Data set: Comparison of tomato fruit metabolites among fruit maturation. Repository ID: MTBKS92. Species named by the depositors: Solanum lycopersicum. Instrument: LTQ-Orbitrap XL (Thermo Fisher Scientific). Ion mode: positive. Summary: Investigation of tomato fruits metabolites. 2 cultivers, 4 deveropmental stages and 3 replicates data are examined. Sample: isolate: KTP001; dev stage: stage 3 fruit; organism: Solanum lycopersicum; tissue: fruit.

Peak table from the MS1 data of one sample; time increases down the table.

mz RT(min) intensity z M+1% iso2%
122.537 1.73 3.6e4 - - -
114.055 1.73 3.4e4 - - -
253.128 1.73 3.3e4 - - -
229.155 1.75 6.7e4 - - -
205.028 1.75 5.7e4 - - -
110.060 1.75 4.4e4 - - -
284.134 1.75 4.2e4 - - -
197.117 1.75 4.1e4 - - -
221.092 1.75 4.0e4 - - -
577.920 1.78 4.3e4 - - -
382.029 1.78 3.6e4 - - -
267.107 1.78 3.3e4 - - -
322.107 1.80 1.1e5 - - -
137.046 1.80 3.5e4 - - -
198.457 1.80 3.3e4 - - -
219.027 1.82 7.5e4 - - -
397.056 1.82 5.8e4 - - -
567.191 1.82 5.3e4 - - -
383.145 1.82 4.4e4 - - -
285.096 1.82 4.3e4 - - -
139.531 1.82 3.9e4 - - -
322.055 1.84 1.2e5 - - -
123.055 1.84 4.6e4 - - -
578.011 1.84 3.6e4 - - -
578.150 1.84 3.4e4 - - -
108.044 1.84 3.3e4 - - -
125.096 1.87 3.5e4 - - -
249.046 1.87 3.3e4 - - -
163.133 1.89 1.0e5 - - -
327.059 1.89 5.1e4 - - -
113.060 1.89 4.8e4 - - -
578.031 1.89 3.5e4 - - -
277.092 1.91 2.5e5 1 10 -
115.039 1.91 2.4e5 - - -
315.048 1.91 7.2e4 - - -
153.091 1.91 4.5e4 - - -
115.075 1.91 4.4e4 - - -
578.243 1.91 3.9e4 - - -
578.041 1.94 3.6e4 - - -
298.150 1.96 1.1e5 - - -
578.119 1.96 3.7e4 - - -
208.064 1.96 3.4e4 - - -
452.176 1.98 2.8e5 1 20 -
325.113 1.98 1.8e5 1 16 -
199.097 1.98 1.4e5 - - -
217.107 1.98 1.0e5 1 17 -
199.180 1.98 7.6e4 - - -
251.034 1.98 7.2e4 - - -
473.105 1.98 6.5e4 - - -
174.076 1.98 6.1e4 - - -
137.096 1.98 4.0e4 - - -
348.129 1.98 4.0e4 - - -
319.079 1.98 3.7e4 - - -
327.045 2.01 7.1e4 - - -
182.985 2.01 6.0e4 - - -
181.086 2.01 5.6e4 - - -
110.009 2.01 4.1e4 - - -
380.149 2.01 3.9e4 - - -
194.081 2.03 1.4e5 - - -
126.055 2.03 8.3e4 - - -
280.995 2.03 4.7e4 - - -
139.075 2.03 4.6e4 - - -
282.021 2.03 3.5e4 - - -
184.060 2.05 1.7e5 - - -
297.118 2.05 7.8e4 - - -
155.107 2.05 7.6e4 - - -
200.044 2.05 5.5e4 - - -
211.133 2.05 4.3e4 - - -
111.080 2.05 4.2e4 - - -
578.202 2.05 3.5e4 - - -
255.159 2.05 3.3e4 - - -
314.145 2.08 1.2e5 1 14 -
199.180 2.08 7.0e4 - - -
327.037 2.08 6.9e4 - - -
135.065 2.08 4.9e4 - - -
235.185 2.08 4.6e4 - - -
149.023 2.08 3.6e4 - - -
335.074 2.08 3.2e4 - - -
130.526 2.10 8.1e4 - - -
385.092 2.10 3.8e4 - - -
578.275 2.10 3.5e4 - - -
212.092 2.12 1.1e5 - - -
290.196 2.12 4.7e4 - - -
259.129 2.12 4.2e4 - - -
199.262 2.14 6.8e4 - - -
232.154 2.14 4.1e4 - - -
578.285 2.14 3.7e4 - - -
151.075 2.14 3.6e4 - - -
196.091 2.14 3.4e4 - - -
187.097 2.17 6.7e4 - - -
224.076 2.19 3.2e5 - - -
161.045 2.19 1.6e5 - - -
245.006 2.19 1.4e5 - - -
204.123 2.19 3.9e4 - - -
189.039 2.21 2.4e5 - - -
143.034 2.21 1.7e5 - - -
311.001 2.21 4.6e4 - - -
172.153 2.23 3.3e4 - - -
229.144 2.25 3.9e4 - - -
607.265 2.25 3.3e4 - - -
213.112 2.25 3.3e4 - - -
538.127 2.27 2.1e5 1 21 10
247.129 2.27 9.1e4 - - -
383.145 2.27 5.1e4 - - -
154.050 2.27 3.3e4 - - -
113.060 2.29 4.4e4 - - -
117.055 2.29 3.5e4 - - -
540.143 2.32 6.5e4 1 31 -
213.149 2.32 3.2e4 - - -
578.419 2.34 4.2e4 - - -
199.179 2.36 6.1e4 - - -
578.379 2.36 4.1e4 - - -
327.050 2.38 9.5e4 - - -
190.107 2.38 5.8e4 - - -
139.112 2.38 4.2e4 - - -
215.128 2.40 4.0e4 - - -
103.054 2.41 3.2e5 - - -
286.092 2.41 1.1e5 - - -
578.249 2.43 4.7e4 - - -
578.322 2.45 9.1e4 - - -
578.160 2.45 6.4e4 - - -
578.304 2.45 6.2e4 - - -
578.138 2.45 5.4e4 - - -
185.165 2.45 4.7e4 - - -
166.366 2.45 4.1e4 - - -
578.227 2.47 1.5e5 - - -
190.073 2.47 1.0e5 - - -
578.115 2.47 8.3e4 - - -
578.195 2.47 6.5e4 - - -
167.096 2.47 6.3e4 - - -
138.091 2.47 6.0e4 - - -
190.093 2.47 4.8e4 - - -
369.112 2.47 4.8e4 - - -
118.065 2.47 4.0e4 - - -
166.098 2.49 3.1e5 - - -
166.076 2.49 3.0e5 - - -
166.104 2.49 1.8e5 - - -
121.078 2.49 1.7e5 - - -
327.056 2.49 1.6e5 - - -
120.075 2.49 1.6e5 - - -
166.116 2.49 1.2e5 - - -
578.095 2.49 1.0e5 - - -
534.191 2.49 9.0e4 - - -
550.164 2.49 9.0e4 - - -
578.074 2.49 7.0e4 - - -
457.019 2.49 6.8e4 - - -
658.106 2.49 5.5e4 - - -
578.015 2.49 5.5e4 - - -
166.291 2.49 5.3e4 - - -
680.034 2.49 5.3e4 - - -
190.097 2.49 4.2e4 - - -
369.322 2.49 4.1e4 - - -
279.159 2.49 3.7e4 - - -
166.319 2.49 3.3e4 - - -
120.087 2.51 1.5e5 - - -
107.049 2.51 1.3e5 - - -
120.064 2.51 8.2e4 - - -
120.097 2.51 7.4e4 - - -
120.099 2.51 6.0e4 - - -
198.464 2.51 5.6e4 - - -
793.858 2.51 5.2e4 - - -
166.327 2.51 4.0e4 - - -
518.214 2.51 3.7e4 - - -
204.042 2.51 3.2e4 - - -
327.046 2.54 1.1e5 - - -
578.355 2.54 1.0e5 - - -
578.316 2.54 9.2e4 - - -
165.590 2.54 5.7e4 3 52 -
166.584 2.54 5.6e4 - - -
166.316 2.54 4.8e4 - - -
166.345 2.54 4.6e4 - - -
578.484 2.54 4.6e4 - - -
166.347 2.54 4.1e4 - - -
198.461 2.54 3.7e4 - - -
166.298 2.54 3.6e4 - - -
166.333 2.54 3.3e4 - - -
199.260 2.56 2.1e5 - - -
121.078 2.56 1.9e5 - - -
578.385 2.56 1.5e5 - - -
190.065 2.56 1.3e5 - - -
190.060 2.56 1.3e5 - - -
190.057 2.56 1.3e5 - - -
190.049 2.56 1.2e5 - - -
190.069 2.56 1.2e5 - - -
190.053 2.56 1.1e5 - - -
578.218 2.56 1.1e5 - - -
190.081 2.56 1.1e5 - - -
190.045 2.56 1.1e5 - - -
190.077 2.56 1.0e5 - - -
190.041 2.56 9.4e4 - - -
578.362 2.56 8.6e4 - - -
578.262 2.56 8.4e4 - - -
190.085 2.56 8.2e4 - - -
472.247 2.56 8.0e4 - - -
199.256 2.56 7.3e4 - - -
578.434 2.56 7.3e4 - - -
190.033 2.56 7.2e4 - - -
190.029 2.56 7.2e4 - - -
198.472 2.56 7.1e4 - - -
578.050 2.56 6.7e4 - - -
797.038 2.56 6.4e4 - - -
199.342 2.56 5.9e4 - - -
190.025 2.56 5.7e4 - - -
793.873 2.56 5.1e4 - - -
190.100 2.56 4.7e4 - - -
121.065 2.56 4.5e4 - - -
190.022 2.56 4.4e4 - - -
166.304 2.56 4.4e4 - - -
199.251 2.56 4.2e4 - - -
190.018 2.56 4.2e4 - - -
578.036 2.56 4.1e4 - - -
199.235 2.56 3.9e4 - - -
199.272 2.56 3.8e4 - - -
166.077 2.58 3.2e5 - - -
166.100 2.58 3.0e5 - - -
166.099 2.58 2.9e5 - - -
327.062 2.58 1.7e5 - - -
166.335 2.58 1.1e5 - - -
508.203 2.58 8.5e4 - - -
190.038 2.58 8.2e4 - - -
250.039 2.58 8.0e4 - - -
190.089 2.58 7.8e4 - - -
578.168 2.58 7.4e4 - - -
198.469 2.58 7.3e4 - - -
165.838 2.58 6.9e4 - - -
190.036 2.58 6.9e4 - - -
104.058 2.58 6.1e4 - - -
358.113 2.58 5.1e4 - - -
346.956 2.58 5.0e4 - - -
199.276 2.58 4.3e4 - - -
117.055 2.58 4.2e4 - - -
166.340 2.58 3.9e4 - - -
119.066 2.58 3.7e4 - - -
170.009 2.58 3.6e4 - - -
190.103 2.58 3.4e4 - - -
166.066 2.60 2.2e5 - - -
166.070 2.60 2.1e5 - - -
166.107 2.60 2.1e5 - - -
166.111 2.60 1.9e5 - - -
166.062 2.60 1.9e5 - - -
192.066 2.60 9.8e4 - - -
578.138 2.60 9.1e4 - - -
685.281 2.60 8.9e4 - - -
578.287 2.60 7.7e4 - - -
578.179 2.60 7.6e4 - - -
578.124 2.60 7.6e4 - - -
346.150 2.60 7.5e4 - - -
285.083 2.60 7.0e4 - - -
266.011 2.60 5.5e4 - - -
166.366 2.60 5.4e4 - - -
198.466 2.60 5.0e4 - - -
153.041 2.60 3.6e4 - - -
578.061 2.62 8.2e4 - - -
578.274 2.62 6.9e4 - - -
578.025 2.62 6.9e4 - - -
578.205 2.62 6.1e4 - - -
450.162 2.62 5.6e4 - - -
520.203 2.62 4.2e4 - - -
147.041 2.62 3.4e4 - - -
328.139 2.65 7.0e4 - - -
401.128 2.65 3.2e4 - - -
382.186 2.67 1.7e5 1 14 -
327.067 2.67 1.0e5 - - -
209.092 2.67 1.0e5 - - -
106.992 2.67 4.4e4 - - -
131.045 2.67 3.4e4 - - -
199.261 2.69 1.2e5 - - -
199.180 2.69 5.6e4 - - -
327.093 2.71 8.1e4 - - -
327.083 2.73 7.1e4 - - -
209.128 2.75 1.3e5 - - -
577.924 2.75 4.4e4 - - -
253.155 2.77 1.5e5 - - -
262.165 2.77 8.9e4 - - -
144.066 2.77 5.4e4 - - -
577.830 2.77 4.1e4 - - -
577.845 2.77 4.0e4 - - -
577.808 2.77 3.9e4 - - -
577.903 2.77 3.5e4 - - -
199.096 2.79 1.4e5 - - -
234.134 2.79 8.1e4 - - -
327.086 2.79 6.3e4 - - -
310.128 2.79 4.2e4 - - -
198.097 2.83 1.8e5 - - -
115.039 2.83 4.2e4 - - -
578.035 2.83 3.6e4 - - -
342.141 2.85 1.1e5 - - -
193.034 2.85 6.9e4 - - -
577.953 2.88 3.6e4 - - -
180.087 2.90 2.3e5 - - -
210.061 2.90 1.1e5 - - -
175.024 2.90 5.1e4 - - -
117.055 2.90 3.3e4 - - -
327.069 2.92 5.1e4 - - -
280.995 2.92 4.7e4 - - -
360.150 2.92 3.3e4 - - -
128.071 2.95 1.9e5 - - -
171.102 2.95 7.9e4 - - -
104.107 2.95 7.5e4 - - -
251.034 2.95 6.7e4 - - -
265.023 2.95 6.5e4 - - -
199.180 2.95 6.0e4 - - -
327.092 2.97 7.2e4 - - -
298.115 2.97 6.2e4 - - -
110.009 2.97 3.7e4 - - -
199.262 3.00 5.7e4 - - -
382.029 3.00 4.9e4 - - -
151.039 3.00 3.8e4 - - -
113.060 3.02 9.0e4 - - -
578.270 3.02 3.8e4 - - -
350.090 3.05 3.8e4 - - -
199.260 3.07 6.8e4 - - -
578.239 3.07 4.2e4 - - -
578.189 3.07 3.3e4 - - -
251.139 3.10 6.6e4 - - -
327.074 3.10 5.4e4 - - -
578.124 3.10 4.5e4 - - -
139.531 3.10 3.2e4 - - -
380.149 3.12 1.3e5 1 14 -
199.262 3.15 7.5e4 - - -
109.065 3.15 5.0e4 - - -
578.087 3.15 3.8e4 - - -
138.055 3.17 9.4e4 - - -
221.092 3.17 8.3e4 - - -
168.066 3.17 3.6e4 - - -
235.184 3.20 4.3e4 - - -
146.118 3.22 1.7e5 1 9 -
199.180 3.22 5.6e4 - - -
162.076 3.22 3.9e4 - - -
100.112 3.25 8.7e4 - - -
578.364 3.25 3.4e4 - - -
121.122 3.27 2.8e5 - - -
163.060 3.27 2.3e5 - - -
153.127 3.27 7.2e4 - - -
149.023 3.30 4.6e4 - - -
111.044 3.32 5.2e4 - - -
128.042 3.32 3.7e4 - - -
220.060 3.32 3.6e4 - - -
125.096 3.37 3.4e4 - - -
327.093 3.40 6.2e4 - - -
578.182 3.42 3.9e4 - - -
199.266 3.45 7.2e4 - - -
139.075 3.45 5.1e4 - - -
578.047 3.45 4.5e4 - - -
327.068 3.47 5.2e4 - - -
169.086 3.50 1.7e5 - - -
130.526 3.50 8.7e4 - - -
359.104 3.50 7.3e4 - - -
129.127 3.50 6.6e4 - - -
158.118 3.50 5.7e4 - - -
578.372 3.50 4.1e4 - - -
121.122 3.52 2.9e5 - - -
153.091 3.52 5.2e4 - - -
202.107 3.52 3.5e4 - - -
103.112 3.55 2.1e5 - - -
141.091 3.55 8.6e4 - - -
578.341 3.55 5.6e4 - - -
190.058 3.55 3.7e4 - - -
578.109 3.55 3.6e4 - - -
578.324 3.57 3.7e4 - - -
199.272 3.65 6.2e4 - - -
327.087 3.65 5.6e4 - - -
578.071 3.65 4.2e4 - - -
327.077 3.67 6.4e4 - - -
577.958 3.67 4.0e4 - - -
578.015 3.72 5.7e4 - - -
327.081 3.72 5.1e4 - - -
584.219 3.72 4.2e4 - - -
115.039 3.75 3.4e4 - - -
187.097 3.77 7.8e4 - - -
578.160 3.77 4.0e4 - - -
199.269 3.80 6.9e4 - - -
578.410 3.80 4.4e4 - - -
125.060 3.80 3.2e4 - - -
113.133 3.82 1.3e5 - - -
134.987 3.82 6.8e4 - - -
578.314 3.82 3.5e4 - - -
155.107 3.85 9.1e4 - - -
327.070 3.85 4.9e4 - - -
311.124 3.87 9.3e4 1 15 -
290.196 3.87 5.1e4 - - -
346.222 3.87 3.9e4 - - -
327.081 3.90 5.6e4 - - -
306.191 3.95 3.8e4 - - -
199.270 3.98 6.5e4 - - -
578.053 3.98 3.5e4 - - -
181.086 4.00 3.9e4 - - -
199.272 4.03 7.1e4 - - -
327.054 4.03 6.7e4 - - -
578.090 4.03 3.4e4 - - -
577.950 4.08 3.4e4 3 80 -
578.044 4.11 3.4e4 - - -
199.181 4.14 8.1e4 - - -
327.059 4.14 5.1e4 - - -
578.269 4.14 5.1e4 - - -
254.102 4.14 4.6e4 - - -
578.206 4.19 4.8e4 - - -
179.070 4.19 4.1e4 - - -
125.986 4.22 1.3e5 - - -
578.240 4.22 4.7e4 - - -
